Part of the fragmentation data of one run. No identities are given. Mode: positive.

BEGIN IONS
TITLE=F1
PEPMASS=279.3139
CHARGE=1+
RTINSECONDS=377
149.1191 978
167.0545 27
191.1349 82
201.0900 121
205.1044 284
219.1219 999
237.2731 25
241.0233 29
274.0235 61
END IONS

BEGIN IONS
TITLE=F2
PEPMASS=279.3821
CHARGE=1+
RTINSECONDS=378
149.0779 999
199.1167 40
201.0783 191
205.1521 391
219.1504 911
237.8982 38
261.1166 43
END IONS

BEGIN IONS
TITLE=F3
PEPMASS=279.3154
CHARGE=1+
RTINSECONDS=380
149.1382 999
201.1171 154
205.1259 352
219.1183 785
223.1046 40
233.2108 37
243.0549 61
259.9302 22
261.2134 26
END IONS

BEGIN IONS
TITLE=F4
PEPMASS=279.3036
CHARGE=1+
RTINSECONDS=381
149.1474 999
201.0959 117
205.1419 659
219.1211 602
243.1476 21
END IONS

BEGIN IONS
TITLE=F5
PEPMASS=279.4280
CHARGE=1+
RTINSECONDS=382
149.1140 881
190.9400 58
192.2111 20
201.1764 67
205.1469 409
206.1481 63
219.0993 999
223.2305 87
243.0857 67
END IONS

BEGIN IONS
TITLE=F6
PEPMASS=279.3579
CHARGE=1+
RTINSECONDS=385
149.1160 999
167.1117 31
201.1161 139
205.1394 395
219.1170 995
223.1599 46
277.1174 22
END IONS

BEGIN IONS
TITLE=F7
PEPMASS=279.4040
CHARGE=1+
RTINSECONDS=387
149.1483 999
167.1792 26
191.0195 59
201.0991 246
204.7577 52
205.1420 372
219.1362 484
223.1402 63
255.9295 30
260.2731 27
261.2731 43
END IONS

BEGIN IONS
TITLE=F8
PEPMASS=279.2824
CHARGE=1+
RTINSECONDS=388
149.1314 999
191.0874 53
201.0237 22
202.1166 32
205.0888 404
219.1008 544
223.1089 159
242.1087 22
255.0229 59
END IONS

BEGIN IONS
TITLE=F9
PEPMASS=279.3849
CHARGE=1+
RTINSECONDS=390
149.1288 999
191.1793 27
197.1794 34
201.1329 184
205.1516 475
219.1087 504
220.9608 49
END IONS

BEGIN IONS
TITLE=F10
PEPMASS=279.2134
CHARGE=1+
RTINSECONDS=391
149.1493 999
166.9920 39
201.0676 85
203.8668 21
205.1525 507
215.1909 33
219.1336 499
237.1798 30
261.2364 64
END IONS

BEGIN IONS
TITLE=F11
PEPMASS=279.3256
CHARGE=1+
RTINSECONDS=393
149.1085 999
169.0247 53
173.1171 20
201.1697 156
205.1090 322
219.1445 709
END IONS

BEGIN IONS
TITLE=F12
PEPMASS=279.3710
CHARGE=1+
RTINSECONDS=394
149.1155 999
190.9150 64
201.0807 136
204.0558 40
205.1135 246
219.1392 676
END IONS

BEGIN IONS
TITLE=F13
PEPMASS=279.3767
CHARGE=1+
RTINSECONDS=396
149.1343 899
167.1169 40
187.0858 35
201.1365 302
205.1182 358
207.1482 47
215.2108 25
219.1194 999
223.1561 45
226.2107 25
261.1528 40
END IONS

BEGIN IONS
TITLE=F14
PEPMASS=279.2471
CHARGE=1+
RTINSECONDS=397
149.1041 999
167.1745 54
191.2416 32
201.0932 274
205.1234 297
219.1118 679
223.1655 71
243.1484 43
260.3046 56
END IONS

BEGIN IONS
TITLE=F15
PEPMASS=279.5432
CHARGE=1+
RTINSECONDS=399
149.1394 999
191.1718 33
201.0605 114
205.1272 444
219.1237 725
END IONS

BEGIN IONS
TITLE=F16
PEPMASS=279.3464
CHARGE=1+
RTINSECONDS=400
149.1176 999
167.1298 104
187.1483 31
191.1481 39
201.1605 86
204.1493 31
205.1338 512
219.1315 834
223.1534 56
261.1478 22
END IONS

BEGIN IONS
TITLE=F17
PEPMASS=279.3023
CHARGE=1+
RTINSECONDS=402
121.1482 58
149.1112 999
201.1829 83
204.7903 56
205.1361 467
219.1407 678
223.1360 34
243.1482 31
255.9295 27
END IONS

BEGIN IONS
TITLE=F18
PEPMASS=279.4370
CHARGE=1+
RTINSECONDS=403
149.0860 999
201.1334 139
205.1079 414
219.1382 708
249.2108 49
261.0608 25
END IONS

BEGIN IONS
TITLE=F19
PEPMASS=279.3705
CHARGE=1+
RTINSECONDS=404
149.0929 908
201.1375 90
204.2466 24
204.8009 123
205.1482 454
219.1348 999
223.2436 28
END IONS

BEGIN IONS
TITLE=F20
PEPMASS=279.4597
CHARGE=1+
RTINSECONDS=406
149.1203 999
191.0523 40
201.1189 146
205.1426 466
219.1242 868
223.1221 25
233.2420 28
END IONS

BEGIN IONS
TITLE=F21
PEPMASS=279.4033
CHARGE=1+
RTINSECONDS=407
141.0545 46
149.1132 999
167.0545 30
183.1483 35
201.1047 210
204.8263 42
205.1868 368
219.1167 959
243.1172 28
261.3044 39
END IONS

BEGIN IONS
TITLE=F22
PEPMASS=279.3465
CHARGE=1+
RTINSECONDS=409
149.0919 999
167.1165 41
191.1120 72
201.1083 84
205.1172 345
219.1046 828
233.2101 21
261.1486 20
END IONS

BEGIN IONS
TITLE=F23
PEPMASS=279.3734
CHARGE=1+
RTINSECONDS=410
149.1305 999
199.0856 30
201.1182 188
205.1314 236
217.1479 22
219.1114 958
END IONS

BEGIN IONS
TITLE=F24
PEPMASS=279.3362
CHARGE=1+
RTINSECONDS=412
149.1369 999
167.0547 21
173.0885 53
201.1100 105
205.1079 423
219.1222 546
223.1843 36
260.0233 27
END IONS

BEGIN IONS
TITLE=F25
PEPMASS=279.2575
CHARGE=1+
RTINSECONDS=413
149.0940 999
201.1573 118
205.1693 463
219.0848 481
249.2108 23
END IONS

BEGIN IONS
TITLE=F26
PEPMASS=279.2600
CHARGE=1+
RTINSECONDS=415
149.1249 999
173.1169 38
201.0543 82
205.1480 524
219.1162 835
221.2109 39
223.2560 84
232.1169 25
251.1790 34
END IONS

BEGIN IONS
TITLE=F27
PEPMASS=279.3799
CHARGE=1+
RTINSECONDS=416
149.1113 999
167.0642 39
201.0527 88
201.2425 22
205.1670 417
219.0890 584
261.2353 46
END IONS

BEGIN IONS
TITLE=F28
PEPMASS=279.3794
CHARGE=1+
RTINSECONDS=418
149.1302 999
150.1482 22
167.1758 36
201.1644 134
205.1210 509
219.1268 697
233.1991 80
END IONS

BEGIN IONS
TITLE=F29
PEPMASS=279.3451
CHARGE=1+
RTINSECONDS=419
149.1183 999
191.1815 35
201.0993 198
205.1357 545
219.1108 759
223.1025 32
243.2292 76
END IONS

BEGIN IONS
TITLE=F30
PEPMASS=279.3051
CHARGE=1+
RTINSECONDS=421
149.1028 999
201.0831 70
205.1536 291
219.1034 724
237.9481 25
END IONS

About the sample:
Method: positive mode, ion trap
Run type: blank
Study: C.lacinia e T. diversifolia
Tags: LC-MS, Chlosyne lacinia, Tithonia diversifolia
